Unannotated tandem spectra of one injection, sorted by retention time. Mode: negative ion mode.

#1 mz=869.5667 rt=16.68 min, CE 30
61.9881=100.0
88.0037=14.1
152.1687=9.5
189.1737=9.5
395.7229=9.9
506.8083=10.9
612.4580=9.0
658.0367=9.0
701.6293=9.7

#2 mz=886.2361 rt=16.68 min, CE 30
78.9589=27.2
96.9693=8.8
152.9956=26.9
223.0018=17.8
241.0118=64.4
283.2641=100.0
284.2682=15.6
297.0384=4.1
303.2330=50.0
304.2372=14.6
419.2570=9.8
581.3076=8.9

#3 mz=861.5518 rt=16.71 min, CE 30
78.9588=17.0
152.9958=12.0
241.0114=30.6
281.2486=100.0
417.2418=10.1
861.5516=29.5

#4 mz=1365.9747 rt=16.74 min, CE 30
63.0837=72.3
67.0299=72.7
107.0612=100.0
344.8630=93.8
406.8206=95.7

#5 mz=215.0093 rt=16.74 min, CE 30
54.0136=0.8
56.9307=0.7
59.0135=0.8
109.0291=1.4
111.0082=1.7
143.0350=1.4
189.0308=1.0
215.0100=100.0

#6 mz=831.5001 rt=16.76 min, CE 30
78.9587=10.8
95.9928=9.6
255.2332=100.0
256.2362=51.0
283.2427=23.0
327.2330=44.6
328.2372=20.6
452.2768=13.8
496.5428=12.0
733.7862=10.4
763.5054=49.9

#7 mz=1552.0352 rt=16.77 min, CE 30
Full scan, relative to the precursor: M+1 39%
58.3542=20.3
65.0731=24.3
67.8757=19.6
73.2545=20.6
84.9615=19.3
91.8067=100.0
118.6740=27.4
129.2748=22.5
138.9370=26.3
157.8826=22.3
201.4598=22.3
255.2336=51.6
256.5496=24.4
281.2491=43.2
327.2336=40.4
623.4302=25.5
659.9359=30.0
788.5068=32.5

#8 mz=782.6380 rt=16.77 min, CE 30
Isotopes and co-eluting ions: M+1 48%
78.9590=60.1
106.8714=4.1
168.0432=76.7
722.6162=100.0
741.3870=4.1

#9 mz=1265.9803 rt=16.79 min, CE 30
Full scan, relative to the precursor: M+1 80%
54.9841=85.9
81.9714=79.9
94.0245=88.4
192.9860=90.4
385.3044=100.0

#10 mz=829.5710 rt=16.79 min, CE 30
64.0140=5.8
76.9705=4.4
78.9589=10.3
108.0910=5.1
144.0247=6.4
168.0434=7.8
255.2333=79.4
256.2357=53.3
257.2393=37.0
283.2424=7.1
303.2338=70.6
304.2361=100.0
305.2393=55.0
306.2431=8.5
313.0787=5.9
327.2331=24.6
425.1097=5.9
461.5629=6.4
481.3127=8.6
541.4827=7.8
581.4318=7.5
623.9004=6.7
762.4982=21.7
768.5404=12.8
769.5522=53.4

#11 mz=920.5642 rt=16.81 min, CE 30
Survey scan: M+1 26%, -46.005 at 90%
73.8760=5.0
96.0282=5.2
102.0859=5.6
112.9857=100.0
216.0725=6.3

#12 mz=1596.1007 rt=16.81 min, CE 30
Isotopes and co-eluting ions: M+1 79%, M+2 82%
56.2820=10.6
69.0052=11.2
73.2496=8.5
73.9784=10.1
82.8112=10.6
84.8799=8.9
91.8059=26.7
91.8109=18.0
140.0125=12.3
140.9776=11.2
142.5097=10.5
163.4930=12.0
255.2342=20.9
281.2493=100.0
283.2426=16.7
327.2328=65.1
349.7483=10.5
403.5580=12.2
450.5078=13.0
478.2871=14.9
756.6068=11.8
762.4975=18.7
788.5073=36.5
1219.1271=14.9
1405.9418=16.6

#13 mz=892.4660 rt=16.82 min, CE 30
59.0762=68.0
85.0245=68.3
110.9381=68.8
112.8580=69.3
196.0380=75.8
199.1639=74.9
208.1056=75.8
255.2324=100.0
836.8859=99.0
892.4557=92.7

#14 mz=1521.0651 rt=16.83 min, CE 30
55.3401=11.7
55.4676=12.6
63.4453=13.3
74.8232=12.6
79.7098=14.2
96.5191=14.0
120.5330=14.3
151.2654=14.3
179.2238=14.7
198.3277=16.1
255.2332=100.0
256.2340=17.5
283.2430=17.5
327.2323=63.4
330.6495=16.7
353.5309=17.8
405.6111=17.0
762.4888=22.8
1050.4004=18.9
1231.1472=19.7
1271.4004=20.3

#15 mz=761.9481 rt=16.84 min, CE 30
78.9590=7.1
140.0120=10.5
196.0379=9.2
229.1961=5.8
255.2330=100.0
283.2433=27.0
327.2328=50.1
452.2778=9.9

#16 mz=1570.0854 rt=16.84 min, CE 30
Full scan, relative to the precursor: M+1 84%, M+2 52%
59.0135=4.8
61.5255=5.1
64.8176=5.3
67.3637=5.0
71.5863=5.6
74.7410=5.2
78.9594=6.2
91.8078=46.3
96.9707=6.5
113.3579=5.6
140.0124=10.9
154.4057=5.4
196.0380=14.1
204.7418=5.9
245.3167=6.9
255.2331=100.0
256.2361=10.5
269.7655=5.8
279.2835=5.4
281.2489=32.4
283.2421=44.4
304.0708=5.7
327.2330=74.4
328.2379=8.4
574.1171=6.7
628.7233=6.6
762.5050=37.3
763.5060=29.9

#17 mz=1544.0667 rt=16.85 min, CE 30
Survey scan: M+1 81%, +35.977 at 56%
59.0135=8.2
60.8440=7.4
91.8046=9.8
91.8096=37.7
161.9808=9.0
205.2680=9.8
255.2330=100.0
277.5353=9.5
283.2424=17.9
327.2309=53.1
447.7428=10.1
452.2794=13.1
575.2144=11.3
762.5020=45.6
1290.9486=12.6

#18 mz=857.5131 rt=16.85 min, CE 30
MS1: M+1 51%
281.2490=100.0
282.2529=45.5
283.2424=17.8
327.2333=38.3
328.2362=37.4
511.8157=9.9
576.6971=11.2
640.4900=12.1
789.5178=46.0
830.4037=11.9

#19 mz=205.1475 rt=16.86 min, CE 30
51.9315=14.2
101.9374=17.2
129.0122=17.5
162.8934=100.0
162.9072=13.2
164.9971=19.9

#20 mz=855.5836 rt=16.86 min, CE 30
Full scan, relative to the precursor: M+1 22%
112.9588=10.0
168.0433=11.6
255.2336=48.3
256.2370=48.1
257.2406=10.7
262.1971=13.8
281.2476=100.0
282.2520=52.1
283.2544=20.7
303.2332=64.3
304.2362=80.2
305.2401=39.0
327.2329=19.5
329.2490=42.9
330.2520=65.3
331.2552=21.5
434.6964=10.5
533.9442=10.8
788.5211=22.9
794.5627=18.5
795.5566=73.7

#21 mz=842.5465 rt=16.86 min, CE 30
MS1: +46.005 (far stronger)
63.9360=15.2
84.0523=16.7
103.0175=14.8
216.9836=17.1
281.2484=41.1
303.2332=98.7
329.2487=100.0
642.6478=23.9
792.5533=38.1

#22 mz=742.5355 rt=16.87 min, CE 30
149.0834=4.7
255.2332=69.6
279.2332=100.0
569.4994=5.2
613.2675=5.4
689.8705=6.7

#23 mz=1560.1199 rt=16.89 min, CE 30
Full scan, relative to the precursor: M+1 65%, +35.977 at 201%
255.2331=70.4
255.5720=4.6
279.2330=100.0
520.2353=4.4
742.5374=49.5
1290.1997=4.5

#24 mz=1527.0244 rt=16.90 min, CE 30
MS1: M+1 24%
50.2691=11.2
70.2643=10.8
81.6938=11.0
85.8281=10.4
91.8093=98.1
94.7142=9.3
128.0944=11.1
146.6250=11.7
151.4138=12.5
255.2325=100.0
256.2374=22.2
327.2328=52.4
328.2333=15.1
705.7368=14.1
762.5043=48.9
763.5159=16.8
774.8456=13.8

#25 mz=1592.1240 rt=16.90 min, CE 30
78.9591=9.7
80.8621=6.1
84.4287=8.1
91.8081=28.1
105.5070=7.1
112.1921=7.3
183.6176=8.0
236.5952=7.3
255.2326=78.1
279.2331=100.0
283.2656=29.8
327.2336=49.3
399.5042=7.9
742.5388=31.8
774.5376=31.6

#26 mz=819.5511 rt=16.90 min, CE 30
61.9880=100.0
279.2331=4.7

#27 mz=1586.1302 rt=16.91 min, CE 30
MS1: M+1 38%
55.9543=15.6
57.0226=14.6
63.6778=12.5
88.1199=15.7
91.8083=47.1
100.7935=14.8
100.8886=14.8
156.2473=18.3
159.6466=15.7
255.2327=33.9
279.2328=100.0
281.2482=72.3
303.2385=22.0
324.2617=15.9
704.7747=19.4
742.5219=19.1
901.3042=20.4
911.8279=19.4

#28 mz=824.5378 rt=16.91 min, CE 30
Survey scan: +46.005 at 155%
69.0822=12.1
235.8873=19.8
267.1836=16.4
280.8297=15.7
283.2420=16.4
327.2326=100.0
774.5376=92.8

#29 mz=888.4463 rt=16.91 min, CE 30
59.0134=4.8
78.9588=92.7
96.9693=25.3
152.9958=67.0
220.2292=4.8
223.0011=19.8
241.0118=100.0
242.0159=19.8
243.0166=23.5
280.9410=5.4
281.2486=21.4
282.2504=6.6
283.2634=82.2
284.2671=90.8
285.2705=20.6
286.2751=5.7
297.0399=6.4
303.2343=39.5
304.2359=46.7
305.2402=28.7
307.2652=10.5
308.2693=6.2
419.2603=6.9
420.2616=8.0
855.9773=5.6

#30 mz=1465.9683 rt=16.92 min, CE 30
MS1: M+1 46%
52.9618=64.1
219.8276=83.2
307.7390=88.6
398.8032=93.9
436.4359=86.7
541.4644=86.9
576.0009=93.3
1138.2313=100.0

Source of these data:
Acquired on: Thermo Q Exactive Orbitrap
Method: negative mode
Run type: pooled QC
Run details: sample source: Heart; material: Heart; treatment: High Fat Diet
Data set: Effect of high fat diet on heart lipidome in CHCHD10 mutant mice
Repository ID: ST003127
